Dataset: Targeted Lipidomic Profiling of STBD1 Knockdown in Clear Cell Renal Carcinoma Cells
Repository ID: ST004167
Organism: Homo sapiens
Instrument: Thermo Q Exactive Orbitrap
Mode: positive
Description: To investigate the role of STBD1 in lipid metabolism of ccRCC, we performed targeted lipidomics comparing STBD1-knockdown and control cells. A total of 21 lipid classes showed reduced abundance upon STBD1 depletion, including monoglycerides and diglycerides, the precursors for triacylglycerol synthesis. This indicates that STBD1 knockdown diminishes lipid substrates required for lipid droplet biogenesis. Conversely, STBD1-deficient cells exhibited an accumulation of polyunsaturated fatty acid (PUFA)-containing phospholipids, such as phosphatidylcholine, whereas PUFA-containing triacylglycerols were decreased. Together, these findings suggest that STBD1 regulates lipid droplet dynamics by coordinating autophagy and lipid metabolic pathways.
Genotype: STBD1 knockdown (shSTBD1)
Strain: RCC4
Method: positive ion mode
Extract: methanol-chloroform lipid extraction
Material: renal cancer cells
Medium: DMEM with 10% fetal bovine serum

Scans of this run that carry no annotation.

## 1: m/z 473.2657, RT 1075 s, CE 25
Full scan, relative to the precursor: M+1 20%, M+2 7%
mz,intensity
86.9128,36
97.4822,100
99.4240,37
140.6169,32
184.5844,33
211.4518,32
344.8106,38
346.5847,38
435.4986,36

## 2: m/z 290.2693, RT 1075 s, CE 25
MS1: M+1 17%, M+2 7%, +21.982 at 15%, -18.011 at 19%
mz,intensity
118.0864,4
242.2475,12
290.2674,100

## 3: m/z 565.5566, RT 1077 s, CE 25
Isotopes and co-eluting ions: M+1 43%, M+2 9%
mz,intensity
85.1020,100
95.0864,24
158.8740,20
548.6107,21
565.5554,33

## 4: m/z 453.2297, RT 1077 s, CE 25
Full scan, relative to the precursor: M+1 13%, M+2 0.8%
mz,intensity
102.1283,100

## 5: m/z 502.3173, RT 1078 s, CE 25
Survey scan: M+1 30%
mz,intensity
78.9620,7
82.3366,8
88.1128,100
97.4802,49
195.8046,10
437.5762,7

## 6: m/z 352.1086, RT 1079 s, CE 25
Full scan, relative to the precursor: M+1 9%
mz,intensity
97.4808,8
102.1283,100
150.2293,3
316.4543,4

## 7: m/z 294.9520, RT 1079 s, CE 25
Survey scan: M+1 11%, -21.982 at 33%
mz,intensity
115.0616,21
167.1442,20
277.2162,34
294.9529,100

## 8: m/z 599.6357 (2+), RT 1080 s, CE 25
mz,intensity
96.5129,1
97.4825,2
106.4245,1
116.5093,1
153.7883,1
230.8422,1
268.7586,1
277.8081,1
338.8395,3
522.5990,4
523.5935,1
548.6142,4
579.4548,4
599.6353,100

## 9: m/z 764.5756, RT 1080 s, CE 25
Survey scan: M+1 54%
mz,intensity
102.1283,100

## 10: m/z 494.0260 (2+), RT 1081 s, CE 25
mz,intensity
141.1022,19
184.1443,18
282.3157,100
327.3748,26
353.3735,18
456.9857,14
472.5043,86
473.0043,31
485.5099,14
494.0215,15
565.6384,20
660.6752,22
705.7324,51
706.7408,13

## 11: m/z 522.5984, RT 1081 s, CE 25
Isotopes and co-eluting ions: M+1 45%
mz,intensity
99.0736,1
136.9659,2
190.1965,2
322.3936,2
347.3554,2
360.9246,2
522.5983,100

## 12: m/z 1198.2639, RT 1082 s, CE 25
mz,intensity
211.8992,2
548.5295,5
548.6133,100
579.4651,10
1180.2545,33
1198.2622,22

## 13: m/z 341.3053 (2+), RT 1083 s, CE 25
mz,intensity
95.0862,83
97.4813,54
109.1016,66
171.3486,49
192.5015,48
198.1382,43
212.3794,48
243.6559,44
248.1399,56
299.2587,59
341.3072,100
429.7133,55
442.7659,56
555.6632,62

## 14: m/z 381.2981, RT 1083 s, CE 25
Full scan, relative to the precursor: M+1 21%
mz,intensity
88.5556,21
95.4383,19
97.4827,65
116.7602,16
118.7965,19
141.5448,20
189.2816,20
220.4372,21
232.4902,19
381.2968,100

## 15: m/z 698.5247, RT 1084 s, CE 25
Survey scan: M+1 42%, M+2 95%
mz,intensity
82.8925,3
141.0666,3
433.7994,4
557.9958,4
662.2870,3
698.5244,100

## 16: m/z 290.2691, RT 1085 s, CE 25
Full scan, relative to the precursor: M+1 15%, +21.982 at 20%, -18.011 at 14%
mz,intensity
122.0820,10
134.9549,4
242.2486,19
260.3264,4
290.2677,100

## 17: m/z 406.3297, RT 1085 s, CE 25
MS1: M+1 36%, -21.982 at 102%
mz,intensity
185.7963,16
284.9105,14
360.3249,99
371.3573,15
406.3280,100

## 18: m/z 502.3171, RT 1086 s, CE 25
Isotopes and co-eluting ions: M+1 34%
mz,intensity
88.1128,100
91.0040,12
429.5205,10
451.0015,12

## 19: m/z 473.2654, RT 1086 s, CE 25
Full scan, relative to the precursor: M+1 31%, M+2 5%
mz,intensity
81.8947,91
196.7702,85
242.1154,88
255.1543,84
450.2049,84
467.1388,100

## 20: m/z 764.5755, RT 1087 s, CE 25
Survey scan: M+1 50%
mz,intensity
102.1283,100

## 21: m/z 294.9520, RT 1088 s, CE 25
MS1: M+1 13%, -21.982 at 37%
mz,intensity
81.0704,19
277.2170,36
294.9531,100

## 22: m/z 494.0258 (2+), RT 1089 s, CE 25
mz,intensity
97.4789,20
97.4858,25
141.1024,13
184.1450,14
282.3161,100
327.3745,13
353.3708,14
456.9807,16
457.4826,13
472.5055,63
473.0039,21
494.0217,18
660.6735,18
705.7345,52

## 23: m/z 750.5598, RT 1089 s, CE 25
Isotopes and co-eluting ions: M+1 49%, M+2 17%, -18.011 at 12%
mz,intensity
86.9457,2
88.1127,100
231.7864,3
395.3683,3

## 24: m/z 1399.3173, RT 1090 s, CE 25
mz,intensity
81.0704,83
87.9647,32
95.0862,73
109.1017,68
121.1014,58
123.1174,37
137.1321,41
147.1190,38
149.1322,40
161.1329,34
320.3125,30
579.4761,100
1135.5624,30

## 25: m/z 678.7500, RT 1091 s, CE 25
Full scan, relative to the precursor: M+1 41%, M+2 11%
mz,intensity
286.3098,19
356.3883,34
520.5825,100
524.5805,14
590.6577,17
678.7511,14

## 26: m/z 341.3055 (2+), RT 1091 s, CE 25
mz,intensity
83.0863,62
92.9011,35
95.0861,48
97.1015,43
97.4833,74
110.7906,33
125.2658,34
125.2767,34
127.1121,53
128.7863,37
238.7701,35
239.9731,44
257.8880,36
341.3068,100

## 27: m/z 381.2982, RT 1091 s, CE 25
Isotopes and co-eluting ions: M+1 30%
mz,intensity
77.1873,15
97.4832,59
106.5383,15
111.7299,17
128.9828,15
138.3702,14
168.1692,14
381.2980,100

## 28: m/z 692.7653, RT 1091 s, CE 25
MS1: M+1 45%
mz,intensity
83.0925,13
111.0998,12
194.0053,13
376.2291,14
492.5499,100
570.8380,14

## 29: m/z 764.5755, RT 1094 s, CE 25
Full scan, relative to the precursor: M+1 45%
mz,intensity
102.1283,100

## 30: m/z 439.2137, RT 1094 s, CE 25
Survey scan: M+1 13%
mz,intensity
88.1127,36
102.1283,100
239.2378,5
389.2973,5

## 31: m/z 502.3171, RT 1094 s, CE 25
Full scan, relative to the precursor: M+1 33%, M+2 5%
mz,intensity
88.1128,100
100.9044,11
142.9349,11
215.8860,13

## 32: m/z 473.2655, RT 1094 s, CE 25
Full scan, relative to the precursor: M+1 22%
mz,intensity
82.8705,67
156.2018,100
171.9601,86
234.2393,80

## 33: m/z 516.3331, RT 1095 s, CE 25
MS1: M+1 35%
mz,intensity
75.0725,15
102.1282,100
257.3123,16
268.8979,15

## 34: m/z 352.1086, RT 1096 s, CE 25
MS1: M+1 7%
mz,intensity
102.1283,100

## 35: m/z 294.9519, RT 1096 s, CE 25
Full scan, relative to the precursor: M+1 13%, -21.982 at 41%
mz,intensity
90.9772,18
93.0706,20
139.9992,16
277.2163,48
294.9526,100

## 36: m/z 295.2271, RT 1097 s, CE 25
mz,intensity
81.0707,51
84.9242,35
90.9772,34
180.9068,30
226.1828,33
236.9759,28
277.2162,90
295.2258,100

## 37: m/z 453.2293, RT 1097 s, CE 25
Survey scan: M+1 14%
mz,intensity
102.1283,100

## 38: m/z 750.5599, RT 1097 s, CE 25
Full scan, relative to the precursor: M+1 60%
mz,intensity
88.1127,100
119.0528,3
150.0316,2
542.3300,3
674.9610,3

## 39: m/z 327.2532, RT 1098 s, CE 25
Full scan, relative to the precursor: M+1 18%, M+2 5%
mz,intensity
80.9488,27
81.0710,27
89.0604,69
97.1016,26
109.1019,24
127.1121,92
133.0864,28
135.1171,17
155.2018,19
271.2274,24
327.2523,100

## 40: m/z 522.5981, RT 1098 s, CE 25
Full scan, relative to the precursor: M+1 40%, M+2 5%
mz,intensity
155.8572,2
444.3471,3
522.5977,100

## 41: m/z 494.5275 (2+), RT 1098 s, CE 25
mz,intensity
76.6348,23
80.9491,22
97.4827,29
164.9602,21
184.1443,32
282.3154,100
283.3193,25
338.6381,23
473.0056,67
473.5002,28
565.6375,24
579.4581,87
705.7316,29
706.7361,40

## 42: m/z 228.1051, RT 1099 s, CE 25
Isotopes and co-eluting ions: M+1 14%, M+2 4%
mz,intensity
83.0861,2
95.0863,3
109.1017,2
170.0629,2
175.1479,3
186.0586,6
193.1589,1
228.1051,100

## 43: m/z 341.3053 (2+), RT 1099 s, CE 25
mz,intensity
81.0705,53
95.0862,100
97.4808,55
127.1117,59
141.0917,63
232.1910,43
253.9545,48
299.2578,99
341.3050,63

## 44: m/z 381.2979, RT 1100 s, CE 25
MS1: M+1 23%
mz,intensity
163.7926,20
181.9608,19
296.1039,23
311.7071,18
381.2982,100

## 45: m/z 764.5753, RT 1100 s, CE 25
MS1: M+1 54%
mz,intensity
102.1283,100

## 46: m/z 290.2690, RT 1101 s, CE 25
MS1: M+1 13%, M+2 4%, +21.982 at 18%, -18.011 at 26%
mz,intensity
117.8606,4
122.0817,7
202.0443,4
242.2487,15
290.2675,100

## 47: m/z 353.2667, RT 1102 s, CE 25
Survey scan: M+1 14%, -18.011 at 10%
mz,intensity
96.8674,26
102.1283,34
323.6746,29
353.2654,100

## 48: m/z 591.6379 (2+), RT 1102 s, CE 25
mz,intensity
96.5916,2
97.4788,2
97.4843,3
177.1719,2
203.7209,2
369.3627,2
396.9810,2
424.6972,2
541.7665,2
591.6376,100
634.6566,2
685.6502,2
749.6876,2
954.3358,2

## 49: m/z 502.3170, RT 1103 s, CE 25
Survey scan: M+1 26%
mz,intensity
88.1127,100
119.1080,11
184.2009,12
215.0158,11
270.2792,13
309.1076,11
313.7699,12
400.3172,13
470.2656,11

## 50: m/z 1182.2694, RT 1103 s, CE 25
mz,intensity
141.1017,8
176.8817,6
548.6124,33
556.9655,8
634.6580,9
662.6861,8
731.0212,7
1149.8185,8
1182.2662,100

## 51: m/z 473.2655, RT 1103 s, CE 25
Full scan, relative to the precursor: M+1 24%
mz,intensity
80.9485,99
118.8472,95
145.9645,100
330.1037,96

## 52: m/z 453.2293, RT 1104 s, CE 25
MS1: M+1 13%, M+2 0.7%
mz,intensity
97.4797,3
97.4862,3
102.1283,100

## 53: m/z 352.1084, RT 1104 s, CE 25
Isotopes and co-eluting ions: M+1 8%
mz,intensity
102.1283,100
127.9532,2
201.8096,2

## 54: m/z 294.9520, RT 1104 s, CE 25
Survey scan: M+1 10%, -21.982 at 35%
mz,intensity
77.4037,20
97.4818,60
137.3007,19
277.2173,31
294.9532,100

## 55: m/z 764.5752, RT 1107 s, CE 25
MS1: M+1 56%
mz,intensity
102.1283,100

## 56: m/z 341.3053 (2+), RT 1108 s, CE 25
mz,intensity
92.8900,31
95.0860,34
97.4777,46
97.4838,100
116.5714,31
164.3730,35
182.7109,37
278.1579,35
299.2587,38
341.3067,53
356.4786,37
571.0995,40

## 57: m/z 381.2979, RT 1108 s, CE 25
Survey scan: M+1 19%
mz,intensity
77.4811,27
97.4832,45
115.8634,27
169.4460,32
374.5041,30
381.2992,100

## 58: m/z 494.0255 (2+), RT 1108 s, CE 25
mz,intensity
97.4785,47
97.4843,58
282.3151,93
392.6792,25
444.9487,24
459.5536,28
472.5048,100
473.0036,47
485.5096,26
504.3145,25
545.8686,25
644.2534,30
660.6795,36
705.7349,37

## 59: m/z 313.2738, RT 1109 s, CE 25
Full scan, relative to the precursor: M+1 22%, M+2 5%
mz,intensity
80.9481,19
81.0705,25
83.0863,16
95.0864,35
109.1012,17
137.1324,17
149.1452,15
271.2278,29
313.2733,100

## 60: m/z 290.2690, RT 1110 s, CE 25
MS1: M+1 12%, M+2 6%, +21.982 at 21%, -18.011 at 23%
mz,intensity
111.1436,3
118.1319,3
122.0813,5
242.2478,14
290.2672,100

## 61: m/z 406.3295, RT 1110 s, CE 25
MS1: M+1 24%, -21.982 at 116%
mz,intensity
158.1655,16
195.1110,15
198.0932,18
360.3242,100
406.3281,85

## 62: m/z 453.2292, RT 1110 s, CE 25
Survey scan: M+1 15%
mz,intensity
102.1283,100

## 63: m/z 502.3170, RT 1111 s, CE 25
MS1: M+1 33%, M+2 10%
mz,intensity
78.7162,12
88.1128,100
89.0404,10
97.4822,23
101.6605,10
138.3874,11
166.1389,11
259.5990,11

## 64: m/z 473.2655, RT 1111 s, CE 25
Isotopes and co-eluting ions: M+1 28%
mz,intensity
93.0244,89
95.9837,78
234.8156,100
454.2646,86
464.9734,91

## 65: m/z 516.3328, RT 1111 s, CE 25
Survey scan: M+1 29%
mz,intensity
102.1285,100
309.1488,20
352.3961,18
443.4230,19

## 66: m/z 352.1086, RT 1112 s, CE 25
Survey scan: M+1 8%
mz,intensity
102.1283,100
108.8920,4
151.1197,4
186.0039,4
245.0479,4

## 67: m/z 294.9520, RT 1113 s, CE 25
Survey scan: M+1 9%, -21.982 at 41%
mz,intensity
121.1025,14
133.1023,14
182.8242,17
277.2161,38
282.8815,17
294.9519,100

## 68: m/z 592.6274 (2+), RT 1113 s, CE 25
mz,intensity
93.4782,5
97.4778,5
97.4839,9
139.2621,5
188.6168,5
242.0941,5
312.7061,5
386.8982,5
425.2295,5
592.6286,100

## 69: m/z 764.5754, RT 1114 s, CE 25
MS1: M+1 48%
mz,intensity
102.1283,100

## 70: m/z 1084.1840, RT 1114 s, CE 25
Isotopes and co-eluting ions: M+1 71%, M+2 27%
mz,intensity
562.5930,100
1084.1840,36

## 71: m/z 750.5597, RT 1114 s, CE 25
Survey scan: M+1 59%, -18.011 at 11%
mz,intensity
77.0451,3
88.1128,100
139.9108,4
201.9872,3
340.2781,4
374.9234,3

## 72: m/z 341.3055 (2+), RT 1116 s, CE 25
mz,intensity
76.8940,48
81.0707,54
83.0862,56
91.7067,45
95.0864,100
97.4799,99
109.1017,51
124.8591,59
144.4425,53
299.2596,88
341.3062,89
354.3932,52
428.4462,59
487.1887,56

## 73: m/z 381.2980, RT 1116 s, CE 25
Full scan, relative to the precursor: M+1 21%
mz,intensity
81.0702,20
124.8517,18
134.0018,18
187.8938,16
294.2240,19
381.2965,100

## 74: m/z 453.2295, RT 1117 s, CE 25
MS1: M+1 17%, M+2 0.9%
mz,intensity
102.1283,100

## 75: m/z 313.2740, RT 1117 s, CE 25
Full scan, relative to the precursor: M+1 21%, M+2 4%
mz,intensity
80.9487,35
81.0707,26
83.0864,42
95.0861,42
109.1014,26
123.1173,35
176.8653,17
206.0726,19
271.2276,46
313.2724,100

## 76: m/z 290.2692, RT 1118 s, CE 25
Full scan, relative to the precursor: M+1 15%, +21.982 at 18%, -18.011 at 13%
mz,intensity
82.0313,4
114.9051,4
122.0815,5
242.2482,22
290.2676,100

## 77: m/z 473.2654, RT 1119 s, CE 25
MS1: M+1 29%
mz,intensity
75.1162,26
75.4675,29
97.4832,100
125.0972,27
318.1310,33

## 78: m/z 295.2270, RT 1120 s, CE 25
mz,intensity
83.0505,35
277.2165,97
295.2253,100

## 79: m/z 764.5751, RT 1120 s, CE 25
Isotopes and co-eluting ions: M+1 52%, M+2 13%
mz,intensity
102.1283,100

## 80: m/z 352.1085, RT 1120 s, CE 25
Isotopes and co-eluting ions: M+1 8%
mz,intensity
92.5886,4
97.4808,9
102.1283,100
216.0466,5

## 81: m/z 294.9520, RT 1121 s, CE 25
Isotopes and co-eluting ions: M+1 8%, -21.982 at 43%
mz,intensity
227.8372,28
277.2143,29
294.9527,100

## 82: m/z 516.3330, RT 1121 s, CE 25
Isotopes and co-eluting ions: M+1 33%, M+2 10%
mz,intensity
102.0823,15
102.1283,100
166.0259,15
251.0449,13

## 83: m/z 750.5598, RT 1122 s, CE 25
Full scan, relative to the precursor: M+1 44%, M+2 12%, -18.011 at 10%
mz,intensity
88.1128,100
94.0048,3
190.1116,3
326.9310,3

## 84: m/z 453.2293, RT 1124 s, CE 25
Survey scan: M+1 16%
mz,intensity
97.4812,2
102.1283,100

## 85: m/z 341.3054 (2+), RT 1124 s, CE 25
mz,intensity
75.0145,47
83.0863,56
95.0861,91
97.4802,74
103.7791,42
118.0608,40
124.6661,54
305.8511,56
341.3042,100
343.2623,45
370.6548,49
393.7232,45
564.9836,49

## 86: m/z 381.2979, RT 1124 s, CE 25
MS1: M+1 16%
mz,intensity
118.0198,18
163.8641,18
204.1523,16
210.9446,22
220.1232,18
381.2975,100

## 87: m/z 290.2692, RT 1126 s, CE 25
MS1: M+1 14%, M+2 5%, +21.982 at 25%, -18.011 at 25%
mz,intensity
122.0811,6
216.2183,4
219.1661,3
242.2469,16
290.2674,100

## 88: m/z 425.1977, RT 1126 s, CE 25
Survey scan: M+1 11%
mz,intensity
78.0116,20
80.9486,28
88.1129,100
102.1285,32

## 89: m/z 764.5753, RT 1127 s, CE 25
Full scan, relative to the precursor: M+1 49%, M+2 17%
mz,intensity
102.1283,100

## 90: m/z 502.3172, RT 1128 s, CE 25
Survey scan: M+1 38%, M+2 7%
mz,intensity
75.6792,10
76.4437,9
77.4227,12
83.3433,8
85.4676,9
88.1127,100
97.4816,29
98.1991,9
131.0216,9
134.5545,9
155.3639,9
202.4616,9
221.4677,9
440.8258,11

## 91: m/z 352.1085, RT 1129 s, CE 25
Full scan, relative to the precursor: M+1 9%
mz,intensity
102.1283,100
270.1183,2
